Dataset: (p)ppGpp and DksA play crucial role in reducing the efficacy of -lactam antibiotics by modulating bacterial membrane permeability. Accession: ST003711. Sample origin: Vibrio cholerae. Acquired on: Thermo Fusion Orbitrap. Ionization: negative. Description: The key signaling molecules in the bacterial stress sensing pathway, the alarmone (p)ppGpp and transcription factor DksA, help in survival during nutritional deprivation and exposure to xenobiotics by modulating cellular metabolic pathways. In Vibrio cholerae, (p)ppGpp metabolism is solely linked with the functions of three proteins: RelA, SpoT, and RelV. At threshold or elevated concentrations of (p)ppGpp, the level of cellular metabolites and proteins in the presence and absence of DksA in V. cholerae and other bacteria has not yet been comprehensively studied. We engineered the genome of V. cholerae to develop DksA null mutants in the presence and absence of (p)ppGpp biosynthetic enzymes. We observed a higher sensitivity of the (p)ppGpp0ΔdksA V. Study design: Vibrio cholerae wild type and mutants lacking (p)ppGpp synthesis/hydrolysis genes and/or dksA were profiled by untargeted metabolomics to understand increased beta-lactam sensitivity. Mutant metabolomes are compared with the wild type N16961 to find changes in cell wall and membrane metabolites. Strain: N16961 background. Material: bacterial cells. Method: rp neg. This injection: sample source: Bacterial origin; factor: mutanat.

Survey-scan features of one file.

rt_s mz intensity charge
288 440.8892 2.8e3 -
290 203.0562 6.5e3 -
290 361.8724 5.4e3 -
290 174.8284 4.8e3 -
290 385.8800 2.9e3 -
290 188.9419 2.5e3 -
292 221.8425 2.8e4 -
292 245.1145 1.2e4 -
292 472.1036 1.1e4 -
292 323.9003 5.0e3 -
292 222.9501 4.5e3 -
292 349.9123 4.2e3 -
292 243.9471 3.9e3 -
292 154.9327 3.8e3 -
292 456.8616 3.7e3 -
292 468.8971 3.5e3 -
292 413.8815 3.3e3 -
292 524.8663 2.5e3 -
293 357.0893 1.3e4 -
293 91.2349 6.5e3 -
295 91.2342 4.6e3 -
295 343.9062 3.7e3 -
295 158.8466 3.1e3 -
297 495.1014 2.0e4 -
297 306.9377 1.4e4 -
297 402.9951 3.0e3 -
297 139.0036 3.0e3 -
297 181.0718 2.8e3 -
297 186.9340 2.3e3 -
299 168.8362 1.4e4 -
299 191.0137 4.1e3 -
299 113.9261 4.0e3 -
299 126.0195 3.4e3 -
300 169.0505 4.7e3 -
300 169.0869 3.2e3 -
300 267.0100 2.5e3 -
302 90.9953 1.0e4 -
302 530.8665 6.2e3 -
302 365.8887 5.6e3 -
302 582.8808 4.3e3 -
302 420.8689 3.9e3 -
302 201.0769 3.0e3 -
304 211.9146 3.9e3 -
304 480.8864 3.0e3 -
306 128.9594 2.8e4 -
306 324.9427 3.8e3 -
306 187.8632 2.9e3 -
308 367.9186 4.0e3 -
308 285.0009 2.8e3 -
309 201.8893 5.2e3 -
309 191.9318 4.2e3 -
309 91.0546 3.0e3 -
311 217.0153 2.5e4 -
311 173.1182 4.1e3 -
311 159.9818 3.6e3 -
313 281.8540 4.1e3 -
313 237.9079 3.5e3 -
315 365.8837 5.5e3 -
315 430.5133 5.0e3 -
315 475.8374 4.0e3 -
315 176.9602 3.9e3 -
315 375.8439 3.9e3 -
315 387.8763 3.7e3 -
315 256.8221 3.5e3 -
315 199.8868 2.9e3 -
315 217.8503 2.7e3 -
316 750.2107 1.9e4 1
316 91.0141 1.5e4 -
316 185.0433 8.7e3 -
316 772.1925 8.3e3 -
316 187.0612 4.9e3 -
316 222.9498 4.6e3 -
316 76.0119 3.6e3 -
316 187.9344 3.3e3 -
316 149.0030 3.1e3 -
318 238.9371 7.8e3 -
318 136.8629 7.7e3 -
318 126.8808 4.4e3 -
318 271.8350 3.7e3 -
318 554.8909 3.1e3 -
318 257.9549 2.8e3 -
320 91.0144 1.5e4 -
320 167.0325 8.3e3 -
320 507.8760 5.7e3 -
320 162.9398 5.6e3 -
320 207.9761 4.1e3 -
320 150.9987 4.1e3 -
320 147.9700 4.0e3 -
320 169.0869 4.0e3 -
320 861.0304 2.9e3 -
322 430.0116 1.5e4 -
322 90.7730 7.3e3 -
322 195.8552 6.7e3 -
322 192.9934 6.2e3 -
322 169.8337 5.6e3 -
322 365.8493 5.3e3 -
322 547.8567 4.8e3 -
322 199.0976 4.5e3 -
322 565.0483 4.1e3 -
322 146.9828 4.1e3 -
322 598.8541 3.4e3 -
322 345.8941 3.2e3 -
322 98.9557 3.0e3 -
323 144.0665 1.3e4 -
323 196.0107 5.0e3 -
323 174.8288 4.6e3 -
323 144.9432 4.4e3 -
323 235.9088 3.5e3 -
323 151.0399 3.3e3 -
325 209.0667 7.5e3 -
325 177.0404 3.6e3 -
327 170.8332 2.3e4 -
327 367.0521 5.4e3 -
327 384.0423 5.2e3 -
327 127.0015 4.5e3 -
327 141.0188 4.0e3 -
327 159.9862 4.0e3 -
327 376.9039 3.9e3 -
327 438.8740 3.9e3 -
327 263.9554 3.9e3 -
327 303.8963 3.3e3 -
327 492.8057 3.3e3 -
327 211.9145 2.8e3 -
329 134.0471 3.0e4 -
329 227.1039 1.7e4 -
329 164.9474 4.8e3 -
329 112.0402 4.4e3 -
329 73.0293 4.4e3 -
331 172.8301 1.2e4 -
331 148.9187 9.1e3 -
331 114.9897 8.4e3 -
331 228.9028 4.1e3 -
331 201.0768 4.0e3 -
331 344.9115 3.6e3 -
331 186.9295 3.2e3 -
331 203.8863 3.1e3 -
332 748.1957 9.7e3 -
332 219.0874 8.2e3 -
332 365.8887 5.7e3 -
332 135.0311 4.7e3 -
332 191.0197 3.4e3 -
332 164.0352 3.0e3 -
332 388.8740 2.8e3 -
334 558.0548 2.2e4 -
334 464.8789 4.9e3 -
334 122.8940 3.7e3 -
334 286.9084 3.0e3 -
334 158.0457 3.0e3 -
334 146.0457 2.9e3 -
336 90.9936 1.2e4 -
336 413.8816 4.9e3 -
336 289.9344 4.9e3 -
336 200.0632 3.3e3 -
336 217.8502 2.7e3 -
338 177.9570 1.4e4 -
338 172.0073 9.0e3 -
338 136.8629 8.3e3 -
338 196.0050 7.2e3 -
338 94.9948 4.6e3 -
338 181.9765 4.2e3 -
338 174.8281 3.7e3 -
339 100.9334 3.3e4 -
339 171.1026 4.5e3 -
339 562.0417 4.5e3 -
339 270.9710 4.1e3 -
339 385.8737 3.7e3 -
341 179.0349 3.7e3 -
341 139.0399 3.4e3 -
341 272.9123 3.2e3 -
343 248.8873 4.4e3 -
343 297.9008 4.1e3 -
343 191.9315 3.9e3 -
345 233.1548 1.3e4 -
345 511.7925 4.8e3 -
345 125.0243 4.0e3 -
345 115.0147 3.9e3 -
345 281.8540 3.9e3 -
345 271.8350 3.7e3 -
345 179.9811 3.2e3 -
345 136.8936 3.1e3 -
345 130.9790 2.9e3 -
347 102.0195 2.5e4 -
348 197.0431 1.0e4 -
348 275.9188 4.9e3 -
348 151.0399 4.2e3 -
348 198.9227 3.1e3 -
350 394.5296 2.3e4 -
350 790.0663 2.2e4 -
350 808.0774 1.5e4 -
350 193.9519 5.3e3 -
350 184.9504 5.1e3 -
350 88.0120 4.1e3 -
350 219.8627 3.8e3 -
350 149.0030 3.7e3 -
350 262.9120 2.6e3 -
350 102.9333 2.6e3 -
352 324.9428 3.5e3 -
352 606.0749 3.4e3 -
354 284.9248 3.8e3 -
354 133.0140 3.8e3 -
354 141.8679 3.0e3 -
356 273.0341 9.0e3 -
356 528.8433 3.8e3 -
356 92.0097 3.0e3 -
356 387.8766 2.9e3 -
357 136.8628 7.6e3 -
357 199.0976 4.4e3 -
357 203.8863 4.2e3 -
357 169.0505 4.2e3 -
357 334.9974 3.5e3 -
357 426.0225 3.5e3 -
357 211.9146 3.3e3 -
357 112.0038 3.3e3 -
357 576.8642 3.2e3 -
357 131.9799 2.8e3 -
359 174.8289 4.7e3 -
359 306.9243 4.6e3 -
359 118.9924 4.5e3 -
359 217.9524 2.9e3 -
361 408.8871 5.4e3 -
361 267.0100 4.1e3 -
363 139.0763 2.9e4 -
363 259.1301 1.9e4 -
363 91.2349 8.0e3 -
363 90.7729 7.7e3 -
363 403.8787 5.4e3 -
363 268.0440 4.5e3 -
363 475.8375 4.3e3 -
363 146.9875 4.3e3 -
363 144.9432 4.1e3 -
363 146.9829 4.0e3 -
363 201.1132 3.8e3 -
363 572.8521 3.7e3 -
363 141.0192 3.3e3 -
363 146.9437 3.1e3 -
363 113.0003 2.8e3 -
364 211.9181 9.8e3 -
364 806.1330 8.1e3 -
364 159.1026 6.9e3 -
364 508.8768 4.6e3 -
364 269.8380 4.1e3 -
364 126.8808 4.1e3 -
364 223.9629 2.9e3 -
366 90.9931 1.6e4 -
366 185.1183 4.3e3 -
366 88.9879 4.3e3 -
366 357.8730 4.2e3 -
366 281.8539 3.4e3 -
366 243.9470 3.4e3 -
366 321.9044 3.0e3 -
366 352.9878 3.0e3 -
366 208.9844 2.8e3 -
368 264.9346 7.7e3 -
368 553.8746 4.4e3 -
368 644.8510 3.4e3 -
368 222.9494 3.3e3 -
368 90.9526 3.1e3 -
370 460.8559 6.3e3 -
370 480.8862 5.4e3 -
370 122.8940 3.5e3 -
370 115.0147 3.0e3 -
371 91.0113 1.0e4 -
371 578.8693 3.3e3 -
373 136.8629 7.3e3 -
373 113.0606 6.4e3 -
373 409.0065 5.1e3 -
373 139.0399 3.4e3 -
373 606.6554 3.2e3 -
375 96.9599 2.9e4 -
375 228.9635 4.5e3 -
375 201.0769 4.3e3 -
375 68.9955 4.1e3 -
375 376.9038 3.9e3 -
375 413.8818 3.7e3 -
375 317.0068 3.4e3 -
375 213.9151 3.0e3 -
377 90.9953 1.1e4 -
377 207.9761 4.2e3 -
377 85.0293 4.1e3 -
377 177.0404 3.8e3 -
377 284.9249 3.4e3 -
377 437.8487 3.3e3 -
379 102.0195 2.4e4 -
379 152.9784 1.9e4 -
379 184.9503 5.2e3 -
379 154.9327 4.6e3 -
379 606.0748 4.1e3 -
379 387.8764 3.9e3 -
379 169.0869 3.9e3 -
379 381.8682 3.5e3 -
379 88.0120 3.3e3 -
380 172.0978 4.1e3 -
380 174.8286 3.6e3 -
382 230.9559 2.4e4 -
382 616.6879 8.7e3 -
382 404.0577 4.2e3 -
382 396.9214 4.2e3 -
382 159.9862 4.0e3 -
382 622.8788 3.5e3 -
382 218.9824 3.4e3 -
382 389.8925 3.1e3 -
384 91.0143 1.5e4 -
384 76.9878 4.7e3 -
384 145.9416 4.1e3 -
384 123.0198 3.4e3 -
386 524.8492 4.4e3 -
386 528.8433 4.3e3 -
386 124.0402 4.0e3 -
386 146.0457 3.9e3 -
386 127.0763 3.3e3 -
386 164.0352 2.8e3 -
387 134.0471 2.9e4 -
387 572.8524 4.8e3 -
387 111.0086 4.1e3 -
389 832.0772 2.0e4 -
389 415.5350 1.8e4 -
389 850.0879 1.1e4 -
389 272.9123 4.2e3 -
389 248.8872 4.1e3 -
389 578.8695 3.6e3 -
389 543.8250 3.5e3 -
389 203.8863 3.4e3 -
389 339.8780 2.9e3 -
391 73.0293 3.8e3 -
391 163.9287 3.7e3 -
391 224.9089 3.5e3 -
391 142.9924 2.7e3 -
393 91.2349 8.0e3 -
393 219.9516 7.7e3 -
393 90.7730 6.8e3 -
393 576.8641 4.4e3 -
393 240.9029 3.9e3 -
393 141.8679 3.3e3 -
395 280.9385 7.4e3 -
395 464.8787 4.7e3 -
395 181.9765 4.6e3 -
395 475.8373 4.5e3 -
396 523.0850 1.9e4 -
396 656.8852 4.5e3 -
396 320.9038 4.3e3 -
396 438.8741 3.9e3 -
396 262.9119 3.9e3 -
396 143.1076 3.0e3 -
398 163.0400 1.4e4 -
398 511.8530 5.8e3 -
398 177.0404 4.1e3 -
398 485.8873 3.7e3 -
398 544.8623 2.8e3 -
398 532.8666 2.7e3 -
400 302.9911 4.4e3 -
400 428.8717 3.8e3 -
400 498.9163 3.8e3 -
400 385.8737 3.6e3 -
400 130.9790 3.6e3 -
402 90.9927 1.5e4 -
402 90.9952 1.1e4 -
402 176.9603 4.6e3 -
402 193.0094 3.1e3 -
403 222.9499 4.3e3 -
405 141.0556 2.4e4 -
405 243.1715 1.9e4 -
405 114.9897 8.4e3 -
405 413.8815 4.4e3 -
407 364.8781 4.1e3 -
407 284.9248 4.0e3 -
407 270.9710 3.6e3 -
407 321.9043 2.8e3 -
407 117.9189 2.5e3 -
409 209.8338 4.7e3 -
409 595.8598 3.9e3 -
410 187.8610 2.6e4 -
410 104.9537 2.5e4 -
410 329.8492 4.3e3 -
410 76.9878 4.0e3 -
410 457.8801 4.0e3 -
410 269.8451 3.4e3 -
410 511.7924 3.4e3 -
410 150.9986 3.3e3 -
410 239.9875 3.0e3 -
410 296.9513 2.8e3 -
412 225.9267 9.4e3 -
412 479.8692 6.3e3 -
412 503.8936 4.1e3 -
412 217.9525 3.9e3 -
412 369.9024 3.3e3 -
412 617.2247 3.3e3 -
412 387.8767 3.0e3 -
414 157.0505 1.3e4 -
414 213.0769 4.8e3 -
414 131.9799 3.6e3 -
416 90.9927 1.6e4 -
416 343.8938 6.8e3 -
416 222.9497 4.8e3 -
416 233.8612 4.7e3 -
416 524.8492 3.6e3 -
416 500.8533 2.9e3 -
418 361.8722 3.4e3 -
418 297.9009 3.0e3 -
419 114.9897 8.1e3 -
419 456.8618 4.5e3 -
